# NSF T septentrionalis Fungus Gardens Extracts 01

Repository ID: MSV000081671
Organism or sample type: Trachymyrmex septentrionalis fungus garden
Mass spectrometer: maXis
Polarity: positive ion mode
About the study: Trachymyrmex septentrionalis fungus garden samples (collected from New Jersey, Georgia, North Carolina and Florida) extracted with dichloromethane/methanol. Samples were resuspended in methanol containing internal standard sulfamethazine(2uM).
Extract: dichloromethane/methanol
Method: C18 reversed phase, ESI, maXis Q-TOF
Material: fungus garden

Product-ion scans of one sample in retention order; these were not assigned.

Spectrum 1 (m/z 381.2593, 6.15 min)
M/Z | 159.087 | 167.988 | 181.097 | 185.091 | 191.076 | 193.112 | 194.105 | 201.124 | 202.102 | 203.132 | 213.091 | 213.126 | 215.139 | 217.161 | 219.180 | 230.104 | 235.108 | 237.085 | 248.158 | 251.017 | 259.206 | 271.187 | 281.190 | 282.194 | 285.120 | 292.779 | 311.292 | 317.068 | 319.223 | 319.265 | 321.083 | 334.030 | 336.214 | 368.355 | 379.154 | 379.196
norm. int. | 9 | 5 | 6 | 6 | 5 | 5 | 9 | 6 | 5 | 6 | 11 | 7 | 5 | 5 | 6 | 5 | 7 | 7 | 5 | 5 | 5 | 5 | 100 | 24 | 8 | 5 | 5 | 5 | 5 | 6 | 9 | 5 | 8 | 6 | 12 | 5

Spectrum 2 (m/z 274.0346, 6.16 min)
M/Z | 167.993 | 168.019 | 168.994 | 169.990 | 170.986 | 187.151 | 189.068 | 197.126 | 199.093 | 200.092 | 200.160 | 202.950 | 203.096 | 211.103 | 216.087 | 221.020 | 226.247 | 231.111 | 243.163 | 245.145 | 247.129 | 254.249 | 256.081 | 257.227 | 258.229 | 261.142 | 271.060 | 272.153
norm. int. | 100 | 11 | 15 | 27 | 3 | 5 | 4 | 2 | 11 | 2 | 4 | 6 | 5 | 3 | 3 | 4 | 4 | 3 | 4 | 3 | 4 | 4 | 4 | 4 | 4 | 6 | 3 | 2

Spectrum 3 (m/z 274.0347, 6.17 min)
M/Z | 167.994 | 168.041 | 168.997 | 169.038 | 169.988 | 170.030 | 183.039 | 189.160 | 197.124 | 199.095 | 200.956 | 201.955 | 202.956 | 214.068 | 217.051 | 217.154 | 218.106 | 219.113 | 221.084 | 227.173 | 229.034 | 242.104 | 247.121 | 255.179 | 255.211 | 256.267 | 257.097 | 257.241 | 267.153
norm. int. | 100 | 4 | 30 | 3 | 22 | 2 | 3 | 6 | 2 | 7 | 3 | 4 | 3 | 3 | 2 | 2 | 3 | 4 | 4 | 3 | 2 | 2 | 3 | 3 | 3 | 3 | 3 | 2 | 3

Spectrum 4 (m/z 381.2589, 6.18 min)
M/Z | 167.083 | 167.992 | 169.084 | 170.016 | 171.074 | 178.077 | 185.060 | 185.100 | 188.146 | 189.084 | 195.082 | 196.083 | 198.054 | 210.974 | 213.091 | 213.151 | 214.093 | 232.105 | 246.134 | 247.108 | 261.144 | 263.135 | 281.188 | 282.212 | 283.098 | 285.052 | 294.115 | 298.157 | 302.180 | 317.084 | 320.186 | 322.127 | 357.074 | 361.164 | 362.183 | 381.256
norm. int. | 6 | 25 | 4 | 5 | 4 | 4 | 4 | 12 | 4 | 3 | 20 | 3 | 4 | 3 | 100 | 5 | 22 | 3 | 3 | 5 | 3 | 3 | 11 | 3 | 3 | 4 | 4 | 3 | 3 | 4 | 4 | 3 | 4 | 3 | 3 | 5

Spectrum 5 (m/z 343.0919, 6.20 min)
M/Z | 183.115 | 198.183 | 200.044 | 202.020 | 205.099 | 206.010 | 211.102 | 215.025 | 215.989 | 233.018 | 234.007 | 234.030 | 235.155 | 243.008 | 253.167 | 261.014 | 262.015 | 263.012 | 266.129 | 278.069 | 282.120 | 305.213 | 308.289 | 309.169 | 311.128 | 329.172 | 343.095
norm. int. | 2 | 3 | 2 | 3 | 2 | 4 | 3 | 3 | 3 | 8 | 7 | 3 | 3 | 2 | 3 | 100 | 18 | 15 | 2 | 3 | 3 | 3 | 2 | 3 | 2 | 2 | 3

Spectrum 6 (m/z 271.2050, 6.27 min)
M/Z | 173.162 | 179.921 | 180.085 | 181.103 | 183.125 | 185.135 | 191.128 | 197.092 | 198.964 | 199.140 | 201.132 | 209.133 | 212.065 | 213.169 | 227.171 | 228.262 | 229.171 | 231.173 | 232.168 | 237.131 | 243.062 | 253.142 | 253.190 | 255.133 | 255.207 | 269.188 | 271.207
norm. int. | 63 | 61 | 35 | 54 | 83 | 64 | 64 | 50 | 71 | 33 | 100 | 42 | 65 | 59 | 59 | 28 | 30 | 84 | 57 | 79 | 53 | 70 | 54 | 56 | 66 | 63 | 43

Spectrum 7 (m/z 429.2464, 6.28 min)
M/Z | 178.169 | 194.061 | 201.105 | 211.135 | 217.158 | 219.101 | 227.175 | 231.076 | 232.066 | 245.185 | 248.055 | 248.090 | 248.147 | 254.209 | 265.048 | 280.099 | 287.088 | 325.028 | 326.994 | 348.232 | 349.040 | 350.189 | 351.130 | 369.142 | 370.142 | 387.148 | 387.427 | 405.158 | 406.170 | 406.416 | 412.179 | 413.168 | 423.135 | 423.174 | 424.172 | 425.161
norm. int. | 11 | 14 | 13 | 47 | 11 | 10 | 13 | 10 | 10 | 13 | 12 | 13 | 14 | 12 | 10 | 11 | 13 | 13 | 10 | 11 | 11 | 34 | 17 | 49 | 15 | 40 | 12 | 100 | 34 | 11 | 11 | 10 | 13 | 80 | 18 | 12

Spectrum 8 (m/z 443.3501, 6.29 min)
M/Z | 162.069 | 170.103 | 189.164 | 201.122 | 202.120 | 203.179 | 203.217 | 211.145 | 215.181 | 219.134 | 225.039 | 229.118 | 229.152 | 238.112 | 243.173 | 247.165 | 249.168 | 251.177 | 269.163 | 273.209 | 285.192 | 285.224 | 287.202 | 288.202 | 297.212 | 303.096 | 304.158 | 305.103 | 307.096 | 315.234 | 341.142 | 359.150 | 359.194 | 405.153 | 425.337 | 443.348
norm. int. | 34 | 16 | 39 | 16 | 19 | 26 | 18 | 41 | 24 | 21 | 16 | 20 | 17 | 16 | 21 | 18 | 18 | 30 | 27 | 16 | 22 | 23 | 20 | 17 | 24 | 27 | 100 | 18 | 16 | 29 | 25 | 33 | 17 | 28 | 78 | 91

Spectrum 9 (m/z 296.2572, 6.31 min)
M/Z | 179.138 | 180.078 | 184.130 | 186.102 | 195.110 | 196.206 | 197.137 | 199.146 | 211.150 | 214.122 | 215.111 | 217.161 | 223.107 | 225.037 | 226.214 | 226.243 | 227.216 | 228.090 | 235.177 | 239.092 | 239.146 | 240.228 | 243.213 | 246.084 | 251.170 | 252.236 | 264.043 | 265.053 | 266.251 | 268.246 | 278.156 | 278.250 | 280.076 | 285.925 | 294.212 | 296.253
norm. int. | 8 | 12 | 12 | 10 | 13 | 13 | 11 | 9 | 10 | 12 | 11 | 11 | 18 | 8 | 42 | 9 | 8 | 9 | 12 | 9 | 9 | 11 | 18 | 14 | 11 | 12 | 8 | 9 | 21 | 9 | 9 | 9 | 9 | 11 | 13 | 100

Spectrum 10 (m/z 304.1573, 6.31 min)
M/Z | 162.067 | 171.112 | 173.095 | 175.057 | 180.080 | 187.143 | 191.147 | 193.068 | 193.117 | 199.118 | 200.151 | 201.128 | 201.161 | 203.169 | 207.971 | 215.179 | 220.174 | 225.088 | 227.181 | 229.108 | 229.198 | 230.164 | 233.185 | 243.206 | 244.169 | 246.984 | 247.205 | 257.225 | 258.227 | 259.232 | 266.138 | 269.150 | 270.164 | 272.206 | 285.232 | 302.251
norm. int. | 32 | 23 | 13 | 17 | 19 | 17 | 24 | 13 | 44 | 20 | 14 | 24 | 75 | 18 | 17 | 17 | 13 | 31 | 15 | 13 | 19 | 15 | 14 | 13 | 25 | 13 | 15 | 100 | 24 | 15 | 13 | 25 | 25 | 15 | 14 | 39

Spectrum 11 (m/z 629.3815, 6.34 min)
M/Z | 187.113 | 188.112 | 194.956 | 199.111 | 227.143 | 229.153 | 251.175 | 266.285 | 269.190 | 270.192 | 273.226 | 294.220 | 315.043 | 315.194 | 316.197 | 317.204 | 318.213 | 323.212 | 338.178 | 348.134 | 362.099 | 551.699 | 611.422 | 614.360
norm. int. | 25 | 4 | 2 | 4 | 4 | 2 | 4 | 2 | 5 | 3 | 2 | 2 | 2 | 100 | 22 | 11 | 3 | 2 | 2 | 2 | 3 | 2 | 3 | 2

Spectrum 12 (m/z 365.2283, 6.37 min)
M/Z | 176.148 | 184.149 | 194.125 | 195.118 | 197.129 | 200.032 | 205.121 | 209.099 | 212.121 | 215.145 | 216.122 | 225.163 | 228.122 | 232.035 | 232.112 | 233.096 | 241.047 | 243.131 | 245.130 | 245.161 | 253.193 | 255.202 | 256.252 | 261.089 | 266.049 | 271.199 | 284.202 | 285.222 | 286.146 | 286.230 | 287.215 | 299.200 | 300.229 | 347.106 | 363.181 | 365.228
norm. int. | 21 | 17 | 15 | 24 | 69 | 15 | 21 | 19 | 19 | 16 | 21 | 49 | 15 | 20 | 19 | 20 | 16 | 26 | 24 | 16 | 100 | 19 | 19 | 15 | 23 | 34 | 18 | 21 | 20 | 16 | 17 | 41 | 17 | 16 | 17 | 56

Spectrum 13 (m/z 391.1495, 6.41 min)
M/Z | 175.137 | 186.127 | 187.141 | 203.081 | 207.136 | 209.122 | 223.180 | 224.191 | 225.043 | 227.155 | 230.002 | 232.139 | 245.221 | 248.075 | 249.100 | 250.115 | 254.192 | 259.200 | 271.197 | 290.261 | 301.110 | 312.079 | 317.238 | 326.075 | 333.116 | 333.149 | 347.133 | 347.253 | 355.158 | 361.196 | 362.804 | 384.055 | 388.369 | 389.180 | 389.234 | 391.148
norm. int. | 9 | 10 | 8 | 8 | 8 | 12 | 43 | 9 | 11 | 13 | 9 | 8 | 8 | 13 | 9 | 9 | 9 | 18 | 13 | 13 | 9 | 23 | 9 | 13 | 9 | 9 | 11 | 15 | 12 | 9 | 13 | 8 | 10 | 10 | 12 | 100

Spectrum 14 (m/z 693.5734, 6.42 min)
M/Z | 247.126 | 263.241 | 266.118 | 313.185 | 315.144 | 338.198 | 343.221 | 347.222 | 350.277 | 359.305 | 367.297 | 371.156 | 371.214 | 373.230 | 375.143 | 376.257 | 377.314 | 378.307 | 379.242 | 379.324 | 384.279 | 388.084 | 395.328 | 396.325 | 410.272 | 413.343 | 467.682 | 492.776 | 529.316 | 549.213 | 549.483 | 565.176 | 585.662 | 623.170 | 691.868 | 693.569
norm. int. | 7 | 13 | 7 | 8 | 8 | 7 | 9 | 18 | 7 | 25 | 13 | 10 | 24 | 7 | 7 | 7 | 100 | 46 | 9 | 9 | 8 | 7 | 52 | 23 | 7 | 8 | 7 | 8 | 7 | 9 | 18 | 7 | 7 | 7 | 7 | 36

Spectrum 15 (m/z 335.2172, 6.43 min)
M/Z | 166.046 | 180.100 | 180.998 | 181.085 | 182.005 | 183.011 | 186.136 | 194.121 | 195.111 | 201.127 | 204.084 | 213.155 | 227.184 | 229.176 | 239.051 | 243.202 | 244.138 | 251.111 | 253.190 | 254.198 | 255.208 | 256.258 | 257.142 | 260.143 | 261.047 | 271.071 | 271.199 | 277.010 | 280.190 | 281.193 | 283.162 | 283.208 | 285.091 | 286.224 | 289.117 | 306.157
norm. int. | 10 | 11 | 10 | 40 | 11 | 10 | 13 | 12 | 10 | 9 | 10 | 14 | 24 | 10 | 12 | 11 | 10 | 12 | 24 | 13 | 43 | 11 | 13 | 13 | 11 | 10 | 12 | 12 | 100 | 22 | 11 | 11 | 10 | 16 | 10 | 10

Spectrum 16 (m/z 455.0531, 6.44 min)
M/Z | 165.991 | 171.126 | 181.102 | 181.119 | 182.025 | 183.033 | 185.090 | 189.127 | 199.948 | 201.083 | 208.073 | 211.110 | 211.128 | 214.045 | 224.013 | 225.093 | 228.048 | 237.093 | 239.139 | 254.024 | 255.183 | 256.044 | 285.044 | 286.169 | 293.180 | 297.236 | 299.050 | 311.205 | 315.224 | 316.985 | 317.997 | 318.982 | 324.116 | 349.016 | 355.228 | 392.305
norm. int. | 9 | 10 | 9 | 10 | 47 | 10 | 12 | 9 | 10 | 9 | 9 | 8 | 9 | 12 | 10 | 9 | 16 | 9 | 10 | 15 | 8 | 33 | 12 | 9 | 9 | 11 | 10 | 8 | 8 | 100 | 10 | 13 | 10 | 8 | 9 | 10

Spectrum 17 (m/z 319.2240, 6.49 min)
M/Z | 171.113 | 173.128 | 177.196 | 179.142 | 185.137 | 189.087 | 190.139 | 192.050 | 197.133 | 199.148 | 200.154 | 201.104 | 201.160 | 204.147 | 204.176 | 212.157 | 213.068 | 214.166 | 216.179 | 219.171 | 226.070 | 229.151 | 231.217 | 232.211 | 235.134 | 235.168 | 235.233 | 245.229 | 255.211 | 256.217 | 257.125 | 273.219 | 301.222 | 302.231 | 317.190 | 319.228
norm. int. | 7 | 11 | 5 | 9 | 6 | 6 | 5 | 6 | 6 | 38 | 13 | 5 | 9 | 7 | 6 | 10 | 10 | 6 | 6 | 6 | 9 | 10 | 6 | 7 | 5 | 6 | 6 | 6 | 100 | 25 | 7 | 27 | 7 | 7 | 11 | 42

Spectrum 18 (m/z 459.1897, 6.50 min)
M/Z | 180.080 | 182.094 | 183.100 | 201.162 | 209.118 | 212.140 | 213.126 | 243.205 | 255.206 | 264.175 | 265.176 | 292.210 | 301.077 | 315.091 | 316.088 | 317.089 | 323.271 | 343.122 | 377.113 | 378.117 | 379.111 | 419.181 | 425.203 | 459.189
norm. int. | 3 | 16 | 2 | 4 | 3 | 3 | 3 | 2 | 2 | 7 | 2 | 2 | 3 | 7 | 3 | 2 | 3 | 4 | 100 | 23 | 7 | 3 | 2 | 20

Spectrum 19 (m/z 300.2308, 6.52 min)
M/Z | 170.106 | 173.133 | 175.128 | 181.105 | 185.132 | 187.109 | 192.169 | 193.083 | 193.103 | 195.123 | 197.156 | 199.141 | 202.157 | 209.094 | 209.127 | 211.144 | 212.239 | 213.166 | 217.011 | 220.169 | 221.083 | 223.148 | 224.147 | 225.129 | 225.163 | 226.164 | 227.139 | 240.168 | 247.196 | 253.194 | 255.214 | 257.182 | 266.205 | 271.094 | 280.080 | 300.231
norm. int. | 4 | 10 | 3 | 5 | 27 | 6 | 3 | 3 | 3 | 3 | 3 | 4 | 5 | 3 | 3 | 11 | 6 | 12 | 3 | 14 | 3 | 12 | 3 | 3 | 5 | 4 | 3 | 3 | 4 | 11 | 13 | 3 | 5 | 4 | 3 | 100

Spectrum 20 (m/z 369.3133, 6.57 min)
M/Z | 185.028 | 185.131 | 187.142 | 189.161 | 191.186 | 192.192 | 197.132 | 199.147 | 201.162 | 203.176 | 204.178 | 205.108 | 213.162 | 215.176 | 227.073 | 229.192 | 243.207 | 245.149 | 245.226 | 246.240 | 253.198 | 255.209 | 267.211 | 273.224 | 274.226 | 275.230 | 281.219 | 286.084 | 287.151 | 327.194 | 328.202 | 335.189 | 339.061 | 345.202 | 349.201 | 351.302
norm. int. | 16 | 25 | 19 | 60 | 21 | 21 | 18 | 20 | 33 | 45 | 17 | 18 | 38 | 26 | 18 | 32 | 24 | 26 | 100 | 27 | 32 | 57 | 26 | 71 | 31 | 16 | 51 | 22 | 16 | 44 | 18 | 21 | 17 | 19 | 22 | 32

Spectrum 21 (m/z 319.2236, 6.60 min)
M/Z | 171.079 | 172.122 | 175.107 | 177.130 | 179.140 | 183.118 | 187.146 | 191.144 | 199.147 | 200.152 | 201.156 | 204.146 | 213.165 | 215.144 | 215.180 | 217.123 | 217.157 | 227.182 | 229.193 | 230.194 | 231.171 | 231.209 | 243.177 | 245.221 | 255.209 | 256.213 | 257.221 | 263.163 | 273.220 | 274.220 | 275.223 | 281.104 | 285.180 | 301.215 | 302.217 | 319.224
norm. int. | 3 | 4 | 6 | 3 | 3 | 7 | 5 | 5 | 15 | 5 | 4 | 3 | 6 | 5 | 4 | 4 | 34 | 5 | 7 | 6 | 4 | 9 | 3 | 8 | 100 | 17 | 3 | 8 | 32 | 9 | 3 | 3 | 3 | 13 | 7 | 51

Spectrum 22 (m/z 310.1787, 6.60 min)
M/Z | 165.065 | 185.128 | 193.083 | 193.121 | 193.161 | 194.122 | 195.121 | 208.022 | 208.088 | 213.128 | 216.137 | 217.141 | 218.143 | 221.138 | 222.093 | 223.112 | 228.101 | 228.223 | 229.114 | 241.188 | 249.185 | 250.137 | 250.194 | 256.054 | 265.153 | 267.176 | 276.208 | 283.168 | 291.173 | 293.200 | 310.178
norm. int. | 3 | 2 | 2 | 7 | 2 | 3 | 4 | 3 | 4 | 3 | 100 | 17 | 4 | 2 | 2 | 12 | 15 | 2 | 5 | 2 | 21 | 4 | 2 | 2 | 9 | 2 | 2 | 4 | 3 | 2 | 44

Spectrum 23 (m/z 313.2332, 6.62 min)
M/Z | 165.975 | 168.070 | 173.125 | 176.059 | 178.072 | 184.115 | 191.052 | 195.119 | 199.969 | 205.160 | 207.076 | 211.067 | 211.144 | 217.143 | 222.109 | 223.105 | 227.112 | 227.147 | 229.048 | 239.178 | 244.085 | 262.103 | 265.158 | 266.285 | 267.170 | 267.835 | 277.196 | 282.150 | 284.175 | 294.117 | 296.204 | 311.188 | 311.257 | 313.230
norm. int. | 12 | 16 | 15 | 7 | 17 | 11 | 18 | 46 | 10 | 14 | 13 | 11 | 7 | 28 | 15 | 17 | 16 | 16 | 17 | 18 | 25 | 10 | 32 | 18 | 20 | 5 | 19 | 34 | 13 | 9 | 18 | 34 | 14 | 100

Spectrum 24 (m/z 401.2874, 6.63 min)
M/Z | 169.096 | 186.097 | 188.143 | 204.140 | 218.094 | 220.204 | 227.046 | 228.042 | 228.153 | 229.183 | 235.974 | 239.175 | 259.206 | 261.129 | 269.151 | 272.020 | 277.169 | 281.197 | 283.108 | 287.066 | 299.039 | 299.246 | 306.049 | 311.132 | 313.140 | 317.079 | 322.181 | 322.211 | 335.182 | 343.132 | 354.211 | 362.202 | 365.137 | 383.153 | 399.307 | 401.285
norm. int. | 2 | 2 | 2 | 2 | 2 | 1 | 5 | 1 | 2 | 2 | 2 | 2 | 2 | 2 | 2 | 2 | 1 | 2 | 5 | 13 | 2 | 1 | 2 | 2 | 1 | 1 | 2 | 2 | 2 | 8 | 2 | 1 | 2 | 3 | 3 | 100

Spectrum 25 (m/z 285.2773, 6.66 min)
M/Z | 171.121 | 178.073 | 182.102 | 185.131 | 188.143 | 189.083 | 189.127 | 189.779 | 194.108 | 197.096 | 197.131 | 198.136 | 201.129 | 207.129 | 210.096 | 210.142 | 211.034 | 211.144 | 215.171 | 217.090 | 221.054 | 227.075 | 227.138 | 237.043 | 237.110 | 240.263 | 246.185 | 247.124 | 283.167
norm. int. | 5 | 3 | 3 | 5 | 4 | 4 | 100 | 2 | 4 | 4 | 4 | 3 | 4 | 3 | 3 | 3 | 2 | 4 | 5 | 4 | 3 | 4 | 4 | 3 | 3 | 3 | 14 | 4 | 4

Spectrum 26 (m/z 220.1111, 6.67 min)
M/Z | 179.988 | 193.018 | 197.126 | 200.084 | 202.077 | 203.091 | 204.079 | 205.082 | 206.088 | 217.087 | 218.087 | 220.109
norm. int. | 4 | 9 | 9 | 6 | 13 | 14 | 15 | 19 | 7 | 6 | 17 | 100

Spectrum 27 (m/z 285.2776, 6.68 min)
M/Z | 167.987 | 169.987 | 174.106 | 176.013 | 185.108 | 185.130 | 188.143 | 189.126 | 195.115 | 197.129 | 203.856 | 205.041 | 206.150 | 223.148 | 225.065 | 227.183 | 228.099 | 233.121 | 233.973 | 234.198 | 240.174 | 241.190 | 245.183 | 246.183 | 253.896 | 259.117 | 265.165 | 266.077 | 266.190 | 283.205
norm. int. | 12 | 10 | 13 | 9 | 8 | 26 | 7 | 100 | 9 | 5 | 4 | 21 | 5 | 22 | 9 | 13 | 7 | 8 | 12 | 12 | 9 | 7 | 11 | 23 | 5 | 7 | 5 | 8 | 6 | 14

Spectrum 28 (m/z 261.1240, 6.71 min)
M/Z | 168.089 | 179.095 | 182.109 | 189.099 | 189.128 | 191.100 | 191.142 | 192.112 | 201.146 | 202.073 | 204.078 | 204.108 | 205.103 | 205.120 | 205.151 | 206.114 | 207.135 | 208.142 | 209.147 | 215.076 | 219.113 | 219.768 | 220.112 | 241.192 | 243.081 | 245.090 | 246.147 | 247.169
norm. int. | 14 | 8 | 7 | 8 | 14 | 6 | 7 | 16 | 9 | 9 | 10 | 18 | 6 | 7 | 8 | 57 | 100 | 18 | 5 | 3 | 4 | 4 | 13 | 7 | 14 | 6 | 12 | 28

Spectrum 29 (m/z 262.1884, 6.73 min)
M/Z | 177.094 | 180.099 | 191.107 | 192.110 | 193.119 | 203.106 | 204.152 | 205.122 | 206.130 | 207.137 | 207.186 | 208.142 | 229.122 | 247.167 | 248.169
norm. int. | 3 | 3 | 76 | 15 | 3 | 3 | 2 | 2 | 21 | 100 | 2 | 26 | 3 | 34 | 5

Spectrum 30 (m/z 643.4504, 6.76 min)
M/Z | 195.095 | 255.211 | 301.216 | 317.206 | 318.217 | 347.219 | 347.252 | 348.212 | 349.233 | 350.237 | 351.244 | 365.132 | 373.233 | 640.358
norm. int. | 3 | 3 | 2 | 17 | 2 | 3 | 4 | 2 | 100 | 27 | 5 | 3 | 6 | 2

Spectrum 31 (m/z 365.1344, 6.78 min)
M/Z | 171.117 | 185.135 | 189.128 | 193.124 | 197.139 | 199.147 | 200.150 | 205.121 | 209.115 | 211.073 | 212.153 | 213.169 | 214.169 | 216.097 | 217.124 | 225.162 | 229.096 | 229.123 | 234.091 | 245.162 | 253.196 | 255.209 | 256.227 | 257.225 | 259.165 | 261.149 | 273.216 | 283.218 | 296.203 | 301.211 | 311.091 | 326.131 | 333.172 | 333.242 | 363.185 | 365.130
norm. int. | 4 | 3 | 3 | 7 | 3 | 23 | 4 | 5 | 17 | 3 | 5 | 5 | 3 | 4 | 10 | 4 | 5 | 4 | 3 | 7 | 4 | 100 | 4 | 6 | 3 | 3 | 10 | 4 | 4 | 36 | 3 | 3 | 5 | 3 | 12 | 11

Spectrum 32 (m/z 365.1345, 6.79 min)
M/Z | 171.115 | 173.201 | 185.130 | 199.149 | 203.176 | 205.118 | 209.117 | 213.126 | 213.160 | 214.177 | 217.121 | 217.194 | 227.178 | 231.143 | 231.210 | 243.095 | 243.137 | 245.153 | 255.210 | 256.216 | 257.222 | 259.159 | 264.134 | 268.181 | 273.222 | 282.223 | 283.078 | 283.208 | 286.155 | 287.237 | 301.214 | 321.193 | 333.257 | 346.235 | 363.180 | 365.135
norm. int. | 6 | 4 | 11 | 11 | 3 | 10 | 5 | 3 | 6 | 3 | 6 | 3 | 10 | 3 | 3 | 5 | 4 | 15 | 100 | 5 | 3 | 3 | 3 | 3 | 13 | 6 | 4 | 10 | 3 | 8 | 40 | 4 | 4 | 3 | 6 | 22

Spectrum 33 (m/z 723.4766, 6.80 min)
M/Z | 188.103 | 210.133 | 232.113 | 245.101 | 341.210 | 341.318 | 345.054 | 347.235 | 351.248 | 365.139 | 368.274 | 369.224 | 373.232 | 374.238 | 375.241 | 375.305 | 379.106 | 381.253 | 394.302 | 395.215 | 407.178 | 411.323 | 432.219 | 440.312
norm. int. | 2 | 2 | 2 | 2 | 3 | 2 | 2 | 2 | 2 | 4 | 2 | 2 | 100 | 19 | 3 | 3 | 2 | 2 | 3 | 5 | 2 | 3 | 2 | 3

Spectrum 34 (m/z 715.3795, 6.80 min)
M/Z | 197.128 | 209.110 | 221.087 | 237.223 | 255.209 | 257.225 | 265.247 | 280.263 | 281.266 | 301.214 | 302.221 | 303.237 | 312.137 | 331.273 | 333.240 | 346.137 | 363.205 | 365.133 | 365.220 | 366.138 | 373.233 | 373.317 | 374.234 | 375.236 | 395.217 | 411.323 | 421.174 | 455.224 | 479.349 | 575.499 | 576.503 | 577.509 | 617.362 | 625.335 | 655.171 | 715.377
norm. int. | 3 | 4 | 3 | 3 | 10 | 3 | 3 | 5 | 4 | 6 | 4 | 3 | 2 | 3 | 6 | 3 | 4 | 48 | 3 | 9 | 100 | 2 | 18 | 7 | 5 | 2 | 3 | 3 | 3 | 32 | 8 | 3 | 2 | 3 | 3 | 3

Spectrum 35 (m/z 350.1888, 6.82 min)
M/Z | 167.993 | 173.126 | 194.007 | 197.130 | 198.132 | 217.091 | 218.095 | 219.103 | 221.110 | 225.115 | 225.163 | 228.102 | 230.092 | 232.118 | 233.094 | 244.109 | 246.128 | 248.105 | 249.163 | 253.188 | 255.207 | 256.114 | 257.102 | 259.136 | 269.077 | 270.281 | 271.018 | 274.177 | 278.021 | 287.132 | 290.125 | 301.167 | 311.349 | 330.232 | 348.153 | 350.187
norm. int. | 3 | 2 | 4 | 5 | 2 | 4 | 5 | 11 | 3 | 3 | 2 | 2 | 3 | 5 | 3 | 9 | 10 | 4 | 3 | 3 | 5 | 3 | 3 | 4 | 2 | 3 | 3 | 4 | 3 | 3 | 3 | 2 | 3 | 3 | 3 | 100

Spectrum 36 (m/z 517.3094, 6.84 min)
M/Z | 114.135 | 175.109 | 176.109 | 193.085 | 193.126 | 203.070 | 211.132 | 212.134 | 213.141 | 221.080 | 222.085 | 229.143 | 230.145 | 239.144 | 240.087 | 258.126 | 293.175 | 293.208 | 300.193 | 311.224 | 321.167 | 322.183 | 339.176 | 340.185 | 341.179 | 357.189 | 394.371 | 403.247 | 409.266 | 439.260 | 440.253 | 479.243
norm. int. | 2 | 6 | 2 | 2 | 10 | 4 | 100 | 4 | 2 | 12 | 2 | 59 | 8 | 3 | 2 | 3 | 4 | 2 | 2 | 5 | 10 | 5 | 16 | 2 | 2 | 3 | 2 | 2 | 3 | 5 | 2 | 4

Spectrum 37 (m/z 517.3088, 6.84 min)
M/Z | 168.995 | 185.061 | 193.122 | 195.094 | 209.059 | 211.131 | 212.136 | 215.135 | 221.082 | 225.094 | 229.142 | 230.143 | 246.021 | 247.156 | 249.213 | 251.114 | 271.094 | 286.029 | 293.170 | 303.155 | 311.215 | 317.074 | 321.162 | 328.064 | 329.191 | 329.233 | 331.073 | 339.181 | 340.183 | 341.180 | 345.209 | 357.196 | 398.167 | 399.164 | 421.256 | 439.258
norm. int. | 3 | 3 | 3 | 3 | 3 | 100 | 13 | 3 | 4 | 7 | 35 | 5 | 3 | 3 | 3 | 4 | 3 | 5 | 2 | 3 | 3 | 2 | 4 | 2 | 3 | 4 | 3 | 11 | 7 | 3 | 3 | 6 | 3 | 6 | 3 | 4

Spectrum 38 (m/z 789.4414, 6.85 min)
M/Z | 189.122 | 207.079 | 218.109 | 229.154 | 248.114 | 269.170 | 271.153 | 289.219 | 332.196 | 333.171 | 333.201 | 337.681 | 351.180 | 352.179 | 369.189 | 374.205 | 397.220 | 413.157 | 430.350 | 456.744 | 466.171 | 468.246 | 476.253 | 477.338 | 495.221 | 496.234 | 515.247 | 531.203 | 548.172 | 549.255 | 558.266 | 679.560 | 688.517 | 756.302 | 775.457 | 789.440
norm. int. | 1 | 1 | 1 | 1 | 2 | 1 | 1 | 1 | 7 | 1 | 2 | 1 | 5 | 1 | 3 | 1 | 1 | 1 | 1 | 1 | 1 | 1 | 1 | 1 | 3 | 2 | 2 | 1 | 1 | 1 | 1 | 1 | 1 | 1 | 1 | 100

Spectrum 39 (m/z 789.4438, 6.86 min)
M/Z | 184.074 | 219.149 | 248.124 | 259.043 | 277.095 | 299.170 | 317.212 | 331.129 | 335.105 | 345.215 | 355.230 | 365.131 | 367.265 | 388.201 | 417.271 | 440.314 | 444.180 | 455.351 | 493.325 | 495.219 | 502.826 | 505.751 | 527.381 | 528.921 | 531.193 | 532.198 | 532.233 | 534.801 | 546.830 | 560.138 | 583.632 | 671.353 | 703.935 | 730.455 | 785.400 | 789.443
norm. int. | 12 | 6 | 6 | 7 | 6 | 6 | 11 | 6 | 6 | 9 | 6 | 15 | 7 | 7 | 9 | 6 | 7 | 7 | 6 | 14 | 7 | 7 | 9 | 7 | 9 | 8 | 6 | 6 | 7 | 7 | 8 | 8 | 6 | 7 | 6 | 100

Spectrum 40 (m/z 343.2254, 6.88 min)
M/Z | 164.073 | 173.123 | 177.088 | 181.169 | 183.115 | 191.140 | 192.145 | 211.069 | 214.156 | 217.132 | 226.124 | 228.063 | 228.154 | 228.175 | 229.184 | 233.127 | 234.155 | 239.104 | 242.162 | 260.175 | 260.228 | 261.068 | 263.249 | 264.255 | 277.212 | 290.207 | 297.160 | 298.268 | 309.167 | 310.239 | 313.225 | 315.215 | 323.110 | 328.200 | 341.200 | 343.226
norm. int. | 4 | 6 | 5 | 3 | 9 | 6 | 5 | 5 | 5 | 3 | 4 | 4 | 6 | 5 | 5 | 4 | 6 | 3 | 5 | 4 | 9 | 4 | 8 | 4 | 4 | 3 | 3 | 4 | 4 | 3 | 5 | 4 | 3 | 11 | 9 | 100
